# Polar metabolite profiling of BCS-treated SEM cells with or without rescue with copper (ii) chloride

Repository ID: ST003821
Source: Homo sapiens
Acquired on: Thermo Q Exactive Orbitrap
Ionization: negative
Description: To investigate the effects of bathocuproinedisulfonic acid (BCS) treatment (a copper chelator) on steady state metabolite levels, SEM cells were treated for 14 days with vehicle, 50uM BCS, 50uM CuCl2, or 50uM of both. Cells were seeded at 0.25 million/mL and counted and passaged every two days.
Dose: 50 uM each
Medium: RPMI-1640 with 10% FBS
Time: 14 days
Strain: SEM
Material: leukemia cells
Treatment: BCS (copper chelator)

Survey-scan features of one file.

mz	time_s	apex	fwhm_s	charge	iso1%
128.964	224	1.4e6	31	-	-
120.999	224	1.0e6	9	-	-
155.963	224	8.6e5	12	-	-
293.953	224	4.1e5	13	-	-
230.947	226	1.9e6	26	-	-
153.988	226	1.1e6	13	-	-
106.996	226	9.5e5	9	-	-
263.972	226	4.4e5	6	-	-
394.748	227	1.8e6	4	-	-
200.956	227	1.3e6	29	-	-
185.960	227	1.2e6	23	-	-
144.959	227	8.7e5	20	-	-
302.966	227	7.4e5	13	-	-
293.968	229	1.7e6	35	-	-
812.924	229	1.6e6	20	-	-
261.958	229	1.2e6	37	-	-
109.983	229	1.1e6	9	-	-
154.993	229	8.4e5	6	-	-
87.996	230	1.5e6	7	-	-
416.946	230	1.0e6	15	-	-
92.014	230	9.9e5	23	-	-
111.986	232	8.8e5	7	-	-
246.985	232	7.1e5	10	-	-
115.040	233	9.2e5	7	-	-
367.007	233	9.0e5	6	-	-
275.013	233	9.0e5	10	-	-
153.989	235	1.6e6	7	-	-
154.996	235	1.2e6	7	-	-
174.984	235	1.1e6	6	-	-
205.982	236	1.2e6	7	-	-
259.949	237	4.8e5	6	-	-
170.991	238	1.8e6	16	-	-
262.989	239	1.5e6	7	-	-
416.946	239	1.0e6	3	-	-
202.987	242	1.8e6	20	-	-
120.999	242	1.8e6	15	-	-
380.986	242	1.5e6	13	-	-
364.992	242	1.5e6	4	-	-
127.971	242	1.5e6	6	-	-
200.956	242	1.3e6	6	-	-
229.974	242	9.5e5	7	-	-
78.906	242	8.6e5	7	-	-
273.965	243	4.1e5	7	-	-
367.008	243	1.9e6	14	-	-
353.974	243	1.6e6	17	-	-
263.972	243	1.1e6	14	-	-
395.915	246	1.7e6	20	-	-
255.979	246	1.9e6	6	-	-
128.964	246	1.6e6	10	-	-
395.050	247	1.8e6	12	-	-
208.974	248	1.2e6	7	-	-
307.128	248	1.2e6	6	-	-
185.961	249	1.8e6	9	-	-
88.107	251	1.5e6	10	-	-
215.987	255	1.8e6	9	-	-
286.971	255	1.3e6	10	-	-
138.942	256	1.6e6	7	-	-
294.961	256	1.3e6	6	-	-
255.986	258	1.7e6	10	-	-
430.932	261	1.1e6	16	-	-
228.008	261	1.8e6	16	-	-
198.986	261	1.6e6	9	-	-
364.992	261	1.1e6	7	-	-
351.011	262	1.8e6	10	-	-
153.007	262	1.3e6	6	-	-
307.128	262	1.3e6	11	-	-
247.977	264	1.9e6	6	-	-
189.979	264	1.7e6	12	-	-
241.974	267	1.9e6	27	-	-
129.019	270	1.9e6	12	-	-
255.232	270	1.5e6	4	-	-
273.965	274	8.0e5	17	-	-
148.994	274	1.7e6	10	-	-
259.095	274	1.5e6	6	-	-
263.973	274	1.5e6	19	-	-
399.960	277	1.3e6	6	-	-
351.012	279	1.4e6	4	-	-
78.906	281	1.7e6	19	-	-
364.992	281	1.6e6	16	-	-
138.943	283	2.0e6	31	-	-
275.013	284	1.6e6	4	-	-
391.191	285	1.8e6	6	-	-
236.969	286	1.7e6	7	-	-
286.971	297	1.7e6	7	-	-
351.011	299	1.8e6	13	-	-
244.007	305	1.7e6	6	-	-
236.969	309	1.8e6	6	-	-
229.974	318	1.5e6	12	-	-
351.010	321	1.4e6	9	-	-
259.949	325	1.2e6	6	-	-
307.128	325	1.5e6	7	-	-
351.011	328	1.3e6	6	-	-
273.965	328	8.3e5	25	-	-
275.014	332	1.9e6	12	-	-
78.906	334	1.5e6	9	-	-
273.965	337	1.7e6	4	-	-
151.994	351	1.8e6	6	-	-
229.975	353	1.8e6	4	-	-
416.947	355	1.5e6	2	-	-
396.177	357	6.9e5	7	-	-
277.990	358	1.6e6	9	-	-
394.881	358	1.3e6	5	-	-
306.967	358	1.8e6	7	-	-
379.978	358	1.7e6	19	-	-
80.965	358	1.0e6	16	-	-
101.061	358	8.6e5	4	-	-
145.014	360	1.1e6	23	-	-
258.097	361	5.7e5	3	-	-
153.992	361	2.0e6	4	-	-
153.992	361	1.7e6	10	-	-
165.997	361	1.0e6	22	-	-
183.988	361	9.4e5	15	-	-
139.998	361	6.9e5	9	-	-
395.174	363	1.9e6	8	-	-
262.988	363	6.8e5	8	-	-
152.985	363	6.1e5	16	-	-
369.003	363	5.2e5	26	-	-
307.128	363	3.0e5	9	-	-
166.054	364	9.6e5	47	-	-
258.092	364	8.0e5	6	-	-
154.996	364	4.9e5	6	-	-
626.955	364	4.1e5	13	-	-
288.917	364	3.9e5	6	-	-
472.944	365	2.4e5	6	-	-
382.983	367	3.7e5	12	-	-
368.011	367	1.1e6	46	-	-
87.997	367	1.0e6	15	-	-
460.901	367	4.5e5	47	-	-
84.332	367	3.5e5	9	-	-
627.951	370	2.3e5	6	-	-
606.054	370	2.1e5	18	-	-
157.123	370	1.7e6	132	-	-
153.992	370	8.4e5	12	-	-
399.960	370	2.8e5	14	-	-
625.952	372	1.2e6	34	-	-
286.920	372	5.8e5	34	-	-
427.941	372	3.1e5	10	-	-
115.076	373	1.4e6	127	-	-
814.922	373	6.8e5	26	-	-
472.943	373	3.6e5	16	-	-
108.003	373	3.4e5	7	-	-
343.967	373	3.1e5	7	-	-
88.107	373	3.0e5	10	-	-
154.981	373	2.9e5	22	-	-
237.124	373	2.1e5	22	-	-
171.103	375	5.5e5	120	-	-
84.332	375	4.5e5	10	-	-
169.000	375	3.1e5	18	-	-
137.036	375	2.7e5	18	-	-
259.046	375	2.4e5	8	-	-
163.077	375	2.1e5	7	-	-
76.970	375	1.9e5	19	-	-
395.175	376	1.1e6	6	-	-
87.045	376	5.7e5	66	-	-
359.062	376	2.2e5	5	-	-
284.268	376	1.9e5	29	-	-
137.024	376	1.6e5	6	-	-
122.025	377	3.6e5	23	-	-
213.982	377	2.2e5	21	-	-
112.986	377	2.0e5	6	-	-
426.938	379	1.3e6	61	-	-
394.740	379	4.3e5	8	-	-
813.927	379	9.3e5	37	-	-
153.992	379	6.8e5	15	-	-
241.217	379	1.7e5	6	-	-
201.041	379	1.6e5	6	-	-
394.992	380	1.8e6	19	-	-
154.996	380	2.6e5	15	-	-
216.979	380	1.9e5	6	-	-
93.034	380	1.4e5	10	-	-
199.170	382	8.3e5	118	-	-
87.997	382	4.5e5	6	-	-
187.042	382	3.5e5	19	-	-
307.003	382	2.8e5	7	-	-
229.977	382	2.5e5	3	-	-
182.989	382	2.2e5	6	-	-
417.950	382	1.9e5	22	-	-
367.991	382	1.9e5	13	-	-
432.922	382	1.6e5	10	-	-
359.062	382	1.6e5	6	-	-
85.029	382	1.4e5	7	-	-
287.041	382	1.3e5	8	-	-
307.022	383	1.9e5	4	-	-
122.991	383	9.7e5	15	-	-
115.040	383	5.9e5	126	-	-
220.179	383	5.7e5	19	-	-
834.904	383	2.8e5	22	-	-
295.885	383	1.6e5	18	-	-
344.980	384	1.0e5	4	-	-
129.092	385	5.9e5	130	-	-
212.002	385	2.2e5	38	-	-
459.905	385	2.0e5	31	-	-
201.113	385	1.6e5	13	-	-
177.092	385	1.4e5	6	-	-
269.249	385	1.1e5	10	-	-
576.919	385	1.1e5	7	-	-
395.065	386	1.3e5	6	-	-
394.987	386	8.1e5	13	-	-
283.264	386	7.2e5	129	-	-
135.971	386	2.6e5	15	-	-
165.020	386	2.5e5	29	-	-
146.025	386	2.2e5	16	-	-
88.107	386	1.7e5	6	-	-
329.052	386	1.5e5	12	-	-
148.044	388	6.0e5	16	-	-
143.071	388	3.9e5	114	-	-
84.444	388	2.4e5	18	-	-
112.985	388	2.2e5	21	-	-
229.036	388	1.3e5	10	-	-
129.056	389	3.8e5	43	-	-
169.098	389	1.9e5	31	-	-
145.051	389	1.4e5	6	-	-
122.007	389	1.3e5	18	-	-
167.000	389	1.2e5	9	-	-
154.058	391	1.4e6	19	-	-
273.006	391	4.9e5	21	-	-
363.015	391	3.7e5	18	-	-
281.248	391	1.7e5	41	-	-
229.959	391	1.3e5	13	-	-
88.107	391	1.3e5	7	-	-
157.051	391	1.3e5	6	-	-
274.889	392	1.1e5	6	-	-
198.015	392	1.2e6	69	-	-
203.083	392	8.0e5	16	-	-
84.444	392	2.8e5	21	-	-
242.176	392	2.3e5	52	-	-
171.066	392	2.0e5	33	-	-
243.051	392	1.3e5	11	-	-
125.024	392	1.3e5	13	-	-
135.045	392	1.2e5	6	-	-
372.994	392	1.1e5	5	-	-
398.810	393	1.3e5	17	-	-
172.958	394	3.4e5	9	-	-
163.077	394	1.8e5	7	-	-
180.989	394	1.4e5	10	-	-
159.066	394	1.2e5	9	-	-
352.015	395	1.3e6	58	1	10
84.333	395	8.8e5	41	-	-
394.760	395	3.5e5	24	-	-
108.003	395	2.2e5	6	-	-
80.891	395	1.3e5	7	-	-
350.004	396	3.3e5	39	-	-
287.041	396	1.1e5	9	-	-
111.009	397	7.4e5	15	-	-
509.014	397	2.9e5	43	-	-
201.041	397	1.7e5	15	-	-
137.036	397	1.6e5	13	-	-
141.092	397	1.2e5	6	-	-
353.007	398	7.9e5	56	1	19
594.980	398	1.6e5	34	-	-
356.999	398	2.9e5	11	-	-
139.998	398	2.1e5	12	-	-
292.964	398	1.8e5	6	-	-
145.051	398	1.7e5	6	-	-
150.002	398	1.6e5	13	-	-
118.005	398	1.4e5	9	-	-
201.982	398	1.1e5	7	-	-
121.029	400	1.6e6	48	-	-
154.996	400	2.0e5	6	-	-
205.160	400	1.5e5	12	-	-
96.009	400	1.4e5	16	-	-
274.893	400	1.4e5	16	-	-
398.802	400	1.2e5	5	-	-
561.989	401	3.0e5	27	-	-
780.953	401	1.0e6	38	1	37
458.903	401	7.4e5	56	-	-
157.051	401	1.6e5	9	-	-
99.007	401	1.3e5	15	-	-
625.066	401	1.2e5	18	-	-
218.028	401	1.2e5	10	-	-
221.067	401	1.1e5	6	-	-
122.007	401	1.1e5	6	-	-
736.997	401	1.0e5	6	-	-
593.978	402	5.1e5	43	-	-
394.752	402	2.6e5	7	-	-
80.891	402	2.3e5	9	-	-
135.971	402	2.2e5	24	-	-
213.982	402	1.8e5	10	-	-
274.889	402	1.7e5	19	-	-
231.051	402	1.6e5	4	-	-
213.186	402	1.6e5	33	-	-
562.990	402	1.3e5	10	-	-
408.982	402	1.2e5	28	-	-
244.007	402	1.1e5	10	-	-
246.019	404	7.4e5	27	-	-
752.976	404	1.6e5	9	-	-
154.995	404	1.6e5	6	-	-
173.082	404	1.6e5	9	-	-
372.994	404	1.2e5	13	-	-
271.035	405	1.7e5	28	-	-
275.001	405	3.4e5	6	-	-
185.118	405	1.6e5	10	-	-
236.105	405	1.4e5	10	-	-
116.035	405	1.3e5	13	-	-
111.994	405	1.1e5	7	-	-
127.076	405	1.1e5	7	-	-
121.029	407	1.6e6	13	-	-
111.009	407	1.3e6	10	-	-
171.139	407	8.1e5	129	-	-
154.996	407	3.0e5	6	-	-
158.127	407	2.3e5	31	-	-
231.990	407	1.5e5	7	-	-
425.989	408	1.1e6	31	-	-
349.014	408	3.3e5	28	-	-
214.009	408	2.8e5	37	-	-
196.041	408	2.6e5	50	-	-
568.984	408	2.6e5	38	-	-
106.996	408	2.3e5	9	-	-
185.155	408	2.2e5	46	-	-
440.970	408	2.0e5	21	-	-
153.990	408	2.0e5	13	-	-
168.008	408	1.4e5	6	-	-
180.993	408	1.4e5	9	-	-
275.139	408	1.2e5	5	-	-
225.150	408	1.1e5	7	-	-
353.017	410	1.8e5	12	-	-
177.092	410	1.7e5	10	-	-
244.986	410	1.2e5	15	-	-
205.160	410	1.1e5	6	-	-
113.061	410	1.1e5	6	-	-
715.016	411	3.0e5	33	-	-
247.011	411	3.0e5	25	-	-
220.007	411	2.9e5	15	-	-
293.024	411	2.3e5	23	-	-
170.020	411	2.3e5	22	-	-
98.025	411	2.0e5	37	-	-
119.035	411	1.3e5	10	-	-
99.007	411	1.3e5	13	-	-
88.004	411	1.2e5	6	-	-
472.944	411	1.1e5	3	-	-
129.056	413	3.8e5	80	-	-
122.001	413	2.7e5	16	-	-
574.082	413	1.8e5	28	-	-
172.142	413	1.1e5	13	-	-
270.101	414	3.3e5	40	-	-
274.988	414	2.5e5	30	-	-
699.021	414	4.9e5	33	-	-
248.002	414	3.0e5	15	-	-
802.933	414	2.2e5	31	-	-
721.003	414	2.1e5	13	-	-
157.051	414	1.8e5	9	-	-
250.145	414	1.7e5	15	-	-
183.012	414	1.6e5	19	-	-
156.996	414	1.5e5	7	-	-
400.948	414	1.5e5	26	-	-
159.015	414	1.4e5	18	-	-
269.249	414	1.3e5	11	-	-
150.002	414	1.1e5	6	-	-
372.972	414	1.1e5	13	-	-
274.973	416	1.1e5	22	-	-
187.022	416	1.7e6	31	-	-
261.010	416	1.0e6	31	1	14
123.009	416	5.6e5	49	-	-
154.981	416	4.1e5	37	-	-
80.891	416	3.3e5	12	-	-
363.176	416	2.5e5	20	-	-
117.034	416	2.4e5	24	-	-
275.135	416	2.3e5	27	-	-
199.018	416	2.0e5	19	-	-
135.030	416	1.9e5	34	-	-
303.045	416	1.4e5	31	-	-
424.968	416	1.4e5	8	-	-
199.991	416	1.4e5	9	-	-
311.995	416	1.3e5	24	-	-
155.071	416	1.3e5	13	-	-
330.981	416	1.2e5	6	-	-
201.982	416	1.2e5	6	-	-
366.375	416	1.2e5	6	-	-
362.946	417	4.1e5	18	-	-
363.040	417	3.8e5	14	-	-
275.053	417	1.2e5	13	-	-
359.658	417	1.2e5	8	-	-
700.024	417	2.0e5	21	-	-
168.984	417	2.0e5	19	-	-
426.992	417	2.0e5	31	-	-
161.036	417	1.6e5	21	-	-
84.444	417	1.3e5	9	-	-
111.994	417	1.1e5	10	-	-
234.018	417	1.0e5	4	-	-
201.026	419	4.9e5	15	-	-
182.989	419	2.8e5	37	-	-
288.034	419	2.6e5	9	-	-
122.001	419	2.6e5	9	-	-
249.010	419	2.5e5	12	-	-
173.017	419	2.0e5	10	-	-
199.098	419	1.9e5	16	-	-
146.025	419	1.8e5	25	-	-
297.883	419	1.4e5	5	-	-
484.978	419	1.1e5	22	-	-
319.003	420	1.5e6	36	1	16
80.780	420	1.3e6	28	-	-
384.975	420	1.1e6	22	1	20
748.981	420	1.0e6	21	1	41
246.023	420	9.7e5	33	-	-
316.040	420	9.0e5	34	1	17
539.013	420	6.2e5	6	-	-
233.015	420	4.0e5	30	-	-
216.030	420	3.8e5	28	-	-
80.779	420	3.5e5	30	-	-
264.160	420	3.5e5	120	-	-
